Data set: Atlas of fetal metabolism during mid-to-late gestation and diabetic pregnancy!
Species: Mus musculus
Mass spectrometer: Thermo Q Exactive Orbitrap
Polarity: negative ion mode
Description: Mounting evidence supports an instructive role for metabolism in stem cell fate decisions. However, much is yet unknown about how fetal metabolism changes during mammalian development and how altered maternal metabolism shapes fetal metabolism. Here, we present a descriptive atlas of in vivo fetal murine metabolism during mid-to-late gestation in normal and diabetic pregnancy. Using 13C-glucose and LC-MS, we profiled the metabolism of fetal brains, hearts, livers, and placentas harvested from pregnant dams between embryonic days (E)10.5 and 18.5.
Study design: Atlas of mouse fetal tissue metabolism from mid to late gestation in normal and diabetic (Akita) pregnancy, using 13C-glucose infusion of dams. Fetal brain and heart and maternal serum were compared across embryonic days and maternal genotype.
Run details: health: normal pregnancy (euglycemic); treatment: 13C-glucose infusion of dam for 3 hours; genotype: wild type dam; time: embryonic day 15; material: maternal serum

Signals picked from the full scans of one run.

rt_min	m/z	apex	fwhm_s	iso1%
2.90	119.0697	1.8e5	36	-
2.90	188.0914	1.6e5	101	-
2.90	199.0597	9.9e4	26	-
2.90	154.0620	4.7e4	19	-
2.90	401.0642	4.0e4	19	-
2.90	312.0098	1.7e4	39	-
2.95	353.0645	1.1e5	29	20
2.95	206.0452	1.1e5	168	-
2.95	151.0054	8.6e4	45	-
2.95	151.0149	7.0e4	52	-
2.95	191.0810	4.9e4	45	-
2.95	186.0546	4.0e4	45	-
2.95	152.0448	3.7e4	36	-
2.95	162.0214	3.4e4	70	-
2.95	232.1177	3.0e4	71	-
2.95	168.9980	2.1e4	26	-
2.95	126.0544	2.0e4	71	-
3.01	133.9901	2.8e5	36	-
3.01	227.0659	1.1e5	36	15
3.01	153.0307	3.4e4	49	-
3.01	284.0872	3.2e4	42	-
3.01	290.0620	3.1e4	29	-
3.01	140.9766	2.5e4	77	-
3.01	169.0163	2.3e4	29	-
3.01	204.9118	2.3e4	62	-
3.01	100.0388	2.1e4	49	-
3.01	215.0460	1.7e4	59	-
3.01	199.9589	1.7e4	20	-
3.06	197.9618	5.2e4	36	-
3.06	445.0766	3.8e4	29	-
3.06	255.0874	3.2e4	52	-
3.06	166.9558	3.1e4	121	-
3.06	290.0280	2.8e4	71	-
3.06	252.0865	2.1e4	45	-
3.06	275.0374	2.1e4	26	-
3.06	329.0993	1.8e4	26	-
3.06	208.9738	1.6e4	26	-
3.06	136.0388	1.4e4	39	-
3.06	157.0602	1.4e4	19	-
3.11	226.0472	1.2e5	36	-
3.11	298.9553	8.1e4	48	-
3.11	227.9959	6.8e4	36	-
3.11	215.1024	6.7e4	55	-
3.11	233.0113	6.3e4	39	-
3.11	103.0269	5.9e4	39	-
3.11	415.1527	5.9e4	36	-
3.11	184.9314	5.2e4	164	-
3.11	188.9379	4.7e4	77	-
3.11	378.0302	3.9e4	32	-
3.11	158.0596	3.6e4	36	-
3.11	266.0400	3.4e4	32	-
3.11	103.0344	2.5e4	23	-
3.11	164.9850	1.9e4	26	-
3.11	277.1183	1.8e4	39	-
3.11	393.1082	1.6e4	16	-
3.11	226.9527	1.4e4	29	-
3.17	222.0758	1.2e5	52	12
3.17	390.9675	5.8e4	39	-
3.17	136.9897	5.1e4	39	-
3.17	203.0007	4.9e4	33	-
3.17	353.1954	3.0e4	71	-
3.17	432.1393	2.6e4	19	-
3.17	204.0753	2.6e4	33	-
3.17	204.1420	2.5e4	36	-
3.17	114.0181	2.2e4	65	-
3.17	238.9846	1.7e4	29	-
3.17	194.9386	1.6e4	49	-
3.17	380.9039	1.5e4	36	-
3.17	118.9026	1.3e4	29	-
3.22	167.0446	5.4e4	58	-
3.22	186.0390	2.3e4	29	-
3.22	279.9943	2.2e4	26	-
3.22	320.8942	2.2e4	58	-
3.22	344.1004	2.1e4	17	-
3.22	228.9306	1.7e4	29	-
3.22	297.9159	1.6e4	45	-
3.22	404.0265	1.6e4	16	-
3.22	206.9486	1.5e4	36	-
3.28	182.8969	1.2e5	23	-
3.28	259.0131	1.0e5	55	-
3.28	122.9659	8.3e4	140	-
3.28	298.9122	6.1e4	96	-
3.28	103.0108	4.6e4	20	-
3.28	220.9349	3.9e4	99	-
3.28	203.9880	2.8e4	26	-
3.28	392.9643	2.5e4	33	-
3.28	275.9340	2.2e4	65	-
3.28	94.9545	2.2e4	42	-
3.28	299.0887	1.8e4	33	-
3.28	116.0489	1.6e4	36	-
3.28	181.0853	1.5e4	46	-
3.33	179.0335	4.2e5	39	10
3.33	207.0860	1.6e5	42	15
3.33	115.0020	1.0e5	29	-
3.33	182.9546	9.8e4	93	-
3.33	103.0492	4.6e4	33	-
3.33	184.9513	3.5e4	170	-
3.33	195.0319	3.1e4	58	-
3.33	269.0784	2.8e4	74	-
3.33	204.0985	2.8e4	39	-
3.33	263.0382	2.7e4	45	-
3.33	134.9714	1.8e4	39	-
3.33	137.9850	1.7e4	33	-
3.39	233.9830	1.6e5	23	-
3.39	423.0886	1.3e5	26	18
3.39	440.0749	9.5e4	19	-
3.39	446.9919	9.1e4	19	-
3.39	215.0659	5.5e4	96	-
3.39	336.8970	5.2e4	113	-
3.39	273.9757	5.2e4	23	-
3.39	184.9338	3.9e4	23	-
3.39	213.0000	3.3e4	26	-
3.39	224.0815	3.1e4	242	-
3.39	454.0906	2.4e4	13	-
3.39	200.0015	2.4e4	65	-
3.39	439.0560	2.3e4	16	-
3.39	111.0072	2.1e4	65	-
3.39	232.9232	2.0e4	58	-
3.39	132.0434	2.0e4	23	-
3.39	168.0569	1.7e4	65	-
3.44	90.0172	2.4e5	39	-
3.44	132.0108	1.5e5	42	-
3.44	258.9199	8.4e4	146	-
3.44	385.9660	8.3e4	19	-
3.44	211.9679	6.6e4	23	-
3.44	212.0333	6.0e4	32	-
3.44	211.9905	5.7e4	23	-
3.44	122.0231	5.1e4	55	-
3.44	188.0550	4.1e4	112	-
3.44	507.9492	2.4e4	23	-
3.44	489.9388	2.4e4	13	-
3.44	211.9874	2.2e4	19	-
3.44	401.0443	2.0e4	19	-
3.44	256.0927	1.9e4	29	-
3.44	159.0283	1.7e4	33	-
3.44	253.1070	1.5e4	43	-
3.44	240.1424	1.5e4	16	-
3.49	73.0279	4.3e5	42	-
3.49	221.0289	6.4e4	55	-
3.49	212.0822	4.8e4	29	-
3.49	182.9435	2.9e4	32	-
3.49	257.9235	2.4e4	77	-
3.49	257.0767	2.0e4	35	-
3.49	173.9561	1.8e4	45	-
3.49	432.1154	1.3e4	13	-
3.49	265.1467	1.3e4	26	-
3.49	132.9656	1.2e4	19	-
3.55	177.0390	1.1e5	45	-
3.55	153.0177	5.0e4	26	-
3.55	184.9892	3.1e4	39	-
3.55	248.1128	2.9e4	62	-
3.55	144.0285	2.1e4	35	-
3.55	249.9570	1.8e4	16	-
3.55	133.0593	1.4e4	23	-
3.60	402.0118	2.6e5	19	18
3.60	407.0133	1.5e5	26	15
3.60	315.0015	1.1e5	19	-
3.60	171.0760	4.4e4	58	-
3.60	675.2909	3.8e4	19	-
3.60	130.0211	3.1e4	51	-
3.60	197.9565	3.0e4	84	-
3.60	411.0399	2.6e4	23	-
3.60	449.0235	2.1e4	16	-
3.60	86.0232	2.1e4	42	-
3.60	423.9938	2.0e4	23	-
3.60	221.0044	1.7e4	26	-
3.60	479.1217	1.5e4	26	-
3.60	87.0160	1.4e4	23	-
3.60	236.1725	1.4e4	32	-
3.66	174.0545	2.0e5	35	-
3.66	164.0007	1.9e5	39	-
3.66	110.9741	1.1e5	29	-
3.66	198.9528	1.0e5	118	-
3.66	210.9847	7.5e4	39	-
3.66	276.9304	6.9e4	146	-
3.66	370.9535	5.2e4	32	-
3.66	215.1274	3.3e4	74	-
3.66	135.9434	3.2e4	245	-
3.66	561.0429	2.9e4	35	-
3.66	138.9859	2.2e4	84	-
3.66	74.0313	1.8e4	23	-
3.66	131.0244	1.6e4	23	-
3.66	119.0487	1.5e4	26	-
3.66	392.0300	1.4e4	29	-
3.71	161.0075	2.7e5	35	8
3.71	202.0707	5.5e4	51	-
3.71	182.9292	4.0e4	23	-
3.71	182.9975	3.6e4	23	-
3.71	130.0648	2.4e4	23	-
3.71	211.9658	2.3e4	23	-
3.71	250.9773	2.2e4	19	-
3.71	184.8951	2.0e4	26	-
3.71	146.0524	2.0e4	29	-
3.77	185.0120	2.7e5	48	-
3.77	72.9916	2.2e5	35	-
3.77	371.0326	2.1e5	61	19
3.77	147.0646	1.1e5	55	-
3.77	115.0019	8.9e4	23	-
3.77	187.9984	5.5e4	29	-
3.77	180.0321	4.0e4	70	-
